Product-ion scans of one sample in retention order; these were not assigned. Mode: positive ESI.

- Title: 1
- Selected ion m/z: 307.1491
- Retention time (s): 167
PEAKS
307.151  999
237.027  110
289.138  105
305.181  100
181.050  95
225.090  95
135.120  86
123.043  81
305.129  81
95.093  71
182.045  69
206.956  64
201.003  61
98.977  59
115.055  59
141.064  59
201.120  59
246.098  59
250.110  59
123.081  56
153.052  56
283.046  56
293.680  56
297.032  56
148.971  54
150.985  54
165.085  54
233.994  54

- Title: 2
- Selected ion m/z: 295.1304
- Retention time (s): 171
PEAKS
253.085  999
211.074  735
277.122  539
295.133  483
237.087  450
235.075  397
254.087  341
218.071  293
189.066  279
190.077  208
207.079  208
219.080  202
181.061  199
153.066  190
152.063  169
259.109  169
178.079  163
223.077  157
278.125  157
191.081  154
179.080  151
251.104  142
236.076  139
279.135  136
215.083  130
107.047  127
275.062  125
182.074  122

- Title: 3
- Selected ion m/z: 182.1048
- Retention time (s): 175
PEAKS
163.131  999
182.105  459
164.134  103
107.069  94
154.072  52
180.154  41
145.014  32
111.012  29
131.034  24
145.099  24

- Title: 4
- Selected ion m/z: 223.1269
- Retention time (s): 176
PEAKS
223.128  999
214.119  162
163.131  120
207.133  57
107.090  47
215.121  44
212.105  42
151.073  40
159.069  40
201.109  40
100.997  39
142.059  39
96.995  37
127.076  37
131.973  37
134.071  37
151.107  37
221.069  37
133.064  36
147.026  36
194.086  36
205.076  36
221.112  36
167.109  34
207.091  34
109.101  32
110.104  32
123.086  32

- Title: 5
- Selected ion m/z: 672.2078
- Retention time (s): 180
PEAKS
349.102  999
509.153  327
509.657  277
346.093  253
291.100  226
350.107  202
510.154  198
309.110  179
344.146  160
327.120  126
510.658  126
347.100  119
337.093  107
292.104  105
211.072  97
314.093  81
345.147  79
175.111  63
263.107  63
212.072  61
299.084  58
645.225  54
303.058  51
341.224  51
255.169  49
333.180  49
166.093  47
323.094  47

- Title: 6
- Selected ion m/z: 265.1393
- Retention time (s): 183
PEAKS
265.140  999
209.115  250
205.085  196
249.148  176
173.058  140
191.109  99
115.051  94
189.126  76
217.083  74
123.077  69
130.043  61
105.068  54
111.078  54
145.062  53
149.095  51
207.133  51
249.110  50
167.102  49
155.054  44
215.074  40
171.085  37
89.043  35
121.064  35
147.089  35
174.061  35
217.053  35
97.064  33
155.107  33

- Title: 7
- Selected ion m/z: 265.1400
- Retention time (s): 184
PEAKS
265.139  999
209.116  537
173.057  519
205.083  516
249.146  388
115.051  242
189.124  224
190.062  206
157.027  160
247.126  160
107.084  156
135.076  153
102.045  149
217.082  149
127.054  142
128.061  132
174.063  132
191.105  132
229.137  132
249.108  121
206.086  117
207.143  117
235.092  117
113.060  100
263.125  100
257.062  96
129.044  92
145.061  92

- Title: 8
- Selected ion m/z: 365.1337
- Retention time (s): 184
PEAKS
365.134  999
185.115  38
233.106  38
349.203  34
223.138  32
363.171  31
181.070  27
269.119  27
224.099  24
250.186  24
339.113  24
91.052  23
306.084  23
262.137  22
267.159  22
271.129  22
297.135  22
113.129  21
119.080  21
145.097  21
155.037  21
167.099  21
193.068  21
201.078  21
319.072  21
114.134  20
184.070  20
194.072  20

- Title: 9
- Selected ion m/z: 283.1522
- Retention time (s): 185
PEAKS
283.149  999
107.048  234
187.110  166
133.063  160
121.064  136
125.059  126
147.078  114
281.153  108
128.058  105
183.097  105
223.129  96
210.086  83
227.054  83
101.060  80
123.079  80
139.075  80
153.053  80
179.141  80
99.078  77
219.099  77
221.111  77
107.084  74
134.064  74
139.109  74
191.106  74
197.004  74
265.138  74
118.036  71

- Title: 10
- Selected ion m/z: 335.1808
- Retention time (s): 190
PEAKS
335.181  999
105.030  169
150.061  113
277.080  100
149.057  98
257.075  98
161.096  64
295.044  64
333.168  64
118.077  60
165.060  60
165.093  60
284.144  58
226.057  55
250.078  55
281.119  55
143.078  53
161.056  53
93.070  51
227.138  51
269.054  51
297.021  51
123.043  49
189.111  49
206.116  49
237.143  49
287.154  49
106.037  47

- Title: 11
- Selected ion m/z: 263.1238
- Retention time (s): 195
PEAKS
263.124  999
261.111  400
229.073  221
211.066  170
195.069  132
145.111  123
246.155  115
223.079  106
133.101  102
209.154  102
132.021  98
155.060  98
231.107  98
227.177  94
246.126  94
248.169  94
261.149  94
103.053  89
152.999  89
193.121  89
203.124  89
215.138  89
245.065  89
254.129  89
105.059  85
137.041  85
150.092  85
151.070  85

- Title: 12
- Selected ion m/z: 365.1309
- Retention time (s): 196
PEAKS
365.134  999
363.171  57
167.069  45
309.165  45
163.040  34
195.102  33
120.023  26
251.121  25
110.951  23
207.090  23
213.090  23
349.211  23
270.130  22
141.111  21
183.041  21
263.067  21
309.202  21
333.097  21
105.031  20
109.100  20
180.105  20
243.957  20
277.108  20
334.111  20
144.086  20
181.054  20
235.126  20
272.115  20

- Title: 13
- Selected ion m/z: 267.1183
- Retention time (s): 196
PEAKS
267.119  999
265.140  193
245.045  169
191.103  154
147.076  91
249.147  89
209.118  77
243.045  75
138.063  72
149.095  72
225.147  70
125.061  67
193.070  67
231.186  67
99.044  65
252.165  65
215.074  63
226.054  63
227.165  63
229.072  63
155.087  60
165.049  60
233.151  60
123.080  58
211.127  58
141.071  55
161.088  55
207.099  55

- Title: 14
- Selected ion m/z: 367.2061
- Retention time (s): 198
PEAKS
365.134  999
367.208  547
251.126  192
365.190  192
309.167  145
293.133  62
125.096  56
223.130  52
331.184  52
252.131  43
291.157  39
167.069  38
265.139  38
128.062  37
275.085  37
195.102  36
351.137  36
365.654  34
207.102  33
280.100  33
153.085  32
243.110  32
219.137  31
222.129  31
255.077  31
278.094  31
164.052  29
191.082  29

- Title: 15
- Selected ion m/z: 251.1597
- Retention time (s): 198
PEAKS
251.160  999
123.077  48
249.145  47
249.110  38
173.091  28
105.032  27
117.076  27
131.080  27
151.042  27
177.084  27
149.092  26
209.150  26
247.083  26
138.066  25
208.047  25
157.069  24
163.078  24
159.018  23
171.118  23
189.070  23
205.087  23
113.061  22
133.023  22
140.057  22
158.110  22
185.075  22
191.109  22
215.153  22

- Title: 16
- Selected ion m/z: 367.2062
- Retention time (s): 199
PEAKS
365.134  999
367.207  503
365.191  168
251.123  124
309.164  115
252.125  57
223.092  46
265.140  38
167.069  37
195.095  37
291.151  37
128.060  32
293.134  32
310.172  32
187.073  31
206.090  29
226.069  28
284.113  28
309.220  28
325.194  28
99.044  27
278.146  27
127.074  26
189.173  26
195.029  26
221.111  26
267.154  26
307.104  26

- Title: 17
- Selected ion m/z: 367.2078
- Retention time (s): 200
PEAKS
365.134  999
367.207  572
251.123  251
365.189  174
309.166  169
331.188  71
349.195  57
293.132  56
310.170  55
291.163  52
185.107  51
195.098  44
245.061  40
294.136  40
206.133  38
265.138  38
348.144  38
309.095  35
249.156  34
347.192  34
283.115  32
130.077  31
253.103  31
279.085  31
185.078  30
199.091  30
199.146  30
251.073  30

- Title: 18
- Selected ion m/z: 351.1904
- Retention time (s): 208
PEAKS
349.201  999
349.158  741
181.133  729
225.111  693
125.094  553
171.065  517
223.126  447
167.068  435
226.114  435
139.040  423
333.199  376
99.085  364
154.121  364
193.101  341
250.110  317
135.083  306
263.135  306
348.170  306
141.122  294
155.034  294
171.116  294
241.149  294
273.123  294
170.050  282
172.073  282
207.039  282
235.215  282
265.109  282

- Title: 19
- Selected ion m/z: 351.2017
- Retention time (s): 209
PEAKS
171.064  999
349.197  959
225.113  547
181.132  460
154.121  444
127.036  388
170.053  388
315.201  341
155.028  325
156.034  325
197.080  317
253.106  317
183.094  285
135.079  269
137.100  262
288.088  222
221.081  214
264.136  214
123.045  198
155.059  198
210.089  198
349.162  198
131.054  190
170.981  190
183.117  190
201.134  190
297.186  190
158.116  182

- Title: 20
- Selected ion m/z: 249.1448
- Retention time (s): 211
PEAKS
249.144  999
145.062  88
178.088  73
133.102  68
169.122  62
185.118  57
149.131  55
211.064  55
247.086  55
121.104  51
127.076  49
159.123  49
227.120  49
247.121  49
189.045  46
233.146  46
191.106  44
193.123  44
123.043  42
134.108  42
137.089  42
138.104  42
197.952  42
201.053  42

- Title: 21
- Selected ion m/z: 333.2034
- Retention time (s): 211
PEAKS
149.058  999
303.120  232
315.190  208
333.200  183
150.062  180
297.186  156
279.194  148
331.112  131
105.032  114
213.126  96
207.053  94
300.087  94
284.056  87
280.194  82
311.113  77
240.125  72
125.094  69
137.058  69
107.088  67
156.089  67
167.072  67
238.148  67
193.143  64
215.095  64
250.091  64
299.203  64
151.075  62
196.083  62

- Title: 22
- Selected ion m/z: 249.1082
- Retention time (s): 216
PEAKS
249.109  999
233.110  70
209.104  59
153.090  48
218.106  47
169.065  45
205.121  43
141.073  41
187.071  41
190.074  41
215.141  41
160.990  38
191.098  38
191.172  38
231.074  38
247.069  38
147.106  36
235.953  36
107.049  34
149.132  34
169.984  34
175.077  34
195.062  34
166.049  30
247.133  27
161.095  25

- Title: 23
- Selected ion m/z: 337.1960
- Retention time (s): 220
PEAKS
337.197  999
335.180  222
153.053  69
193.065  65
150.060  63
227.114  63
302.111  63
115.074  56
123.043  56
235.129  56
276.180  56
129.054  54
147.033  54
213.959  54
263.077  54
277.196  54
303.159  54
257.059  52
317.210  52
321.173  52
139.075  49
209.049  49
211.104  49
230.081  49
169.081  47
177.058  47
191.106  47
214.131  47

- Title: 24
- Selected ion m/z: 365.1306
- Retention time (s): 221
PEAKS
365.134  999
195.097  237
363.218  38
363.187  34
155.109  32
167.069  27
181.080  27
196.102  25
311.878  25
345.167  24
134.103  22
289.223  22
210.118  21
181.045  19
308.153  19
351.107  19
107.038  18
203.093  18
223.100  18
225.107  18
333.105  18
143.104  18
164.078  18
207.176  18
274.220  18
96.995  17
117.040  17
121.062  17

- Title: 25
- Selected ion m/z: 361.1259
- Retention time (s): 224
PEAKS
163.074  999
329.100  479
105.032  389
330.105  160
164.078  155
333.131  111
227.067  99
181.062  92
227.123  86
271.135  83
343.208  83
149.024  81
359.115  81
259.071  69
328.175  69
165.088  62
279.066  62
330.776  62
143.103  60
154.081  60
165.069  60
175.145  60
113.019  58
123.079  58
270.069  58
101.059  55
279.006  55
326.210  55

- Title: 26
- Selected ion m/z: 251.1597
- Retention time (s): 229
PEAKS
251.160  999
249.141  114
175.108  101
121.100  90
121.978  79
165.090  79
207.091  61
209.112  61
187.150  57
199.031  57
235.126  57
123.076  55
191.103  55
231.139  55
118.075  53
137.062  53
183.084  53
155.112  50
234.158  50
135.079  48
167.104  48
185.045  48
213.044  48
214.174  48
217.061  48
233.088  48
239.066  48
105.069  46

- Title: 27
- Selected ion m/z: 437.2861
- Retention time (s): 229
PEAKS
437.286  999
435.232  619
435.266  373
251.160  185
338.082  159
184.068  148
215.026  127
311.124  123
435.460  109
330.110  105
341.110  101
335.231  98
346.148  94
371.156  94
232.121  90
255.131  90
277.100  90
279.042  90
382.262  90
123.045  87
143.023  87
339.100  87
365.048  87
125.094  83
191.101  83
215.127  83
272.102  83
283.152  83

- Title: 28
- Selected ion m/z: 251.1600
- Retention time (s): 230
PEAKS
251.160  999
249.145  112
233.149  73
105.035  47
168.877  25
139.080  24
155.105  24
235.129  24
95.051  23
177.081  23
189.163  23
191.103  23
195.107  22
142.095  21
91.054  20
167.108  20
191.139  20
249.186  20
163.070  19
208.139  19
234.152  19
233.119  18

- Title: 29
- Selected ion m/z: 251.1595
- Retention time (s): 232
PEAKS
251.160  999
233.149  136
249.142  91
115.053  58
120.043  56
160.990  56
192.064  56
231.119  56
131.083  53
187.104  53
195.118  49
213.134  49
217.123  49
240.119  49
103.055  47
109.060  47
153.066  47
197.016  47
147.082  45
195.098  45
121.062  42
130.075  42
133.101  42
177.124  42
222.105  42
105.031  40
234.157  40
235.168  29

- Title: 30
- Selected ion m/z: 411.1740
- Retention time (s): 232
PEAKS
217.080  999
218.087  370
373.229  95
409.243  81
251.160  69
105.031  58
351.141  57
193.133  45
409.222  43
151.112  42
231.108  42
171.033  41
160.986  38
194.094  38
157.104  37
162.065  37
325.234  37
131.084  35
215.054  35
223.071  35
341.205  35
287.161  34
369.117  34
75.043  33
109.105  33
119.086  33
199.090  33
201.001  33

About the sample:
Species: Homo sapiens
MS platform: maXis
Sample: material: skin swab
Dataset: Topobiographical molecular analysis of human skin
